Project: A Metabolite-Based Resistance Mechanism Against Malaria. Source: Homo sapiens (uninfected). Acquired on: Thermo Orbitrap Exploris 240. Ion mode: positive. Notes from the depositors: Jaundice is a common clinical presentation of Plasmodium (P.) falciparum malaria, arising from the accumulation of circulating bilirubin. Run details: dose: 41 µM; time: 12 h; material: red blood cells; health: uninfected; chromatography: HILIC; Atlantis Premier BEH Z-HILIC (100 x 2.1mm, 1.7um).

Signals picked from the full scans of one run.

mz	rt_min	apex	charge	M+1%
274.0852	8.82	8.5e4	-	-
176.0291	8.83	1.1e5	-	-
132.0721	8.86	3.0e5	-	-
195.1225	8.86	2.5e5	-	-
233.0782	8.88	1.0e5	-	-
494.8106	8.88	9.4e4	-	-
192.1227	8.88	7.5e4	-	-
136.0478	8.89	4.2e5	-	-
132.0673	8.89	3.5e5	-	-
114.0659	8.89	3.2e5	-	-
278.1229	8.89	7.0e4	-	-
144.9565	8.89	6.9e4	-	-
132.0956	8.89	6.0e4	-	-
133.0685	8.91	2.0e5	1	15
86.0598	8.91	9.1e4	-	-
132.0729	8.92	5.7e5	-	-
113.1071	8.92	3.9e5	-	-
132.1012	8.92	3.0e5	-	-
204.2260	8.92	1.0e5	-	-
227.1386	8.92	8.0e4	-	-
244.0277	8.92	7.1e4	-	-
172.0304	8.94	3.2e5	-	-
88.0755	8.94	2.6e5	1	6
509.2466	8.94	2.4e5	1	17
277.1043	8.94	1.1e5	-	-
406.1312	8.94	1.0e5	-	-
422.1051	8.94	9.2e4	-	-
460.1608	8.94	5.9e4	-	-
185.9830	8.95	3.6e5	1	8
155.0618	8.95	1.7e5	-	-
384.1493	8.95	1.0e5	-	-
263.1365	8.95	6.3e4	-	-
136.0478	8.97	5.1e5	-	-
176.0403	8.97	5.1e5	-	-
75.0996	8.97	5.0e5	-	-
323.0834	8.97	1.2e5	1	14
263.1374	8.97	1.1e5	-	-
172.1329	8.97	9.6e4	-	-
286.1248	8.97	6.9e4	-	-
152.0218	8.99	2.7e5	-	-
329.0914	8.99	8.1e4	-	-
190.1295	8.99	6.8e4	-	-
438.1787	9.00	4.0e5	1	17
678.3351	9.00	3.4e5	1	21
132.0809	9.00	3.4e5	-	-
525.2841	9.00	3.2e5	1	14
192.0142	9.00	2.7e5	-	-
569.2478	9.00	2.1e5	1	19
132.0830	9.00	1.6e5	-	-
612.8004	9.00	1.3e5	2	53
700.3170	9.00	1.3e5	1	22
809.4044	9.00	1.3e5	1	29
301.1014	9.00	1.1e5	-	-
563.2401	9.00	1.0e5	-	-
604.1835	9.00	8.9e4	-	-
516.1219	9.00	8.9e4	-	-
298.9805	9.00	7.8e4	-	-
358.0189	9.00	6.9e4	-	-
447.1263	9.00	6.8e4	-	-
623.7915	9.00	6.7e4	-	-
432.1707	9.02	4.5e5	1	13
307.1095	9.02	4.2e5	1	14
264.1428	9.02	2.0e5	-	-
582.2015	9.02	1.4e5	-	-
249.1553	9.02	1.3e5	-	-
454.1526	9.02	1.2e5	-	-
342.0450	9.02	9.6e4	-	-
547.7669	9.02	8.6e4	-	-
451.1323	9.02	8.5e4	-	-
473.1142	9.02	6.7e4	-	-
558.2566	9.02	6.1e4	-	-
424.3626	9.02	6.0e4	-	-
171.0294	9.02	6.0e4	-	-
171.0357	9.03	2.1e5	1	13
64.0156	9.05	2.9e5	-	-
94.0618	9.05	2.0e5	-	-
344.1463	9.05	6.4e4	-	-
616.1753	9.06	1.1e5	1	37
378.1775	9.06	8.2e4	-	-
118.1224	9.06	5.9e4	-	-
194.1172	9.09	4.2e5	-	-
115.1228	9.11	4.6e5	-	-
113.1071	9.11	4.3e5	-	-
146.1649	9.11	4.0e5	-	-
132.1016	9.11	3.8e5	-	-
102.1275	9.11	2.2e5	-	-
90.0911	9.11	1.3e5	-	-
194.1172	9.14	4.1e5	-	-
112.0948	9.14	9.4e4	-	-
169.9855	9.16	2.7e5	-	-
185.9594	9.17	1.5e5	-	-
204.1227	9.17	5.9e4	-	-
263.0822	9.19	4.8e5	1	8
124.0787	9.19	2.9e5	-	-
247.1083	9.19	2.6e5	1	8
162.1122	9.19	2.3e5	-	-
180.0030	9.19	7.9e4	-	-
406.1313	9.19	6.7e4	-	-
148.0036	9.19	6.0e4	-	-
129.0656	9.20	4.1e5	1	6
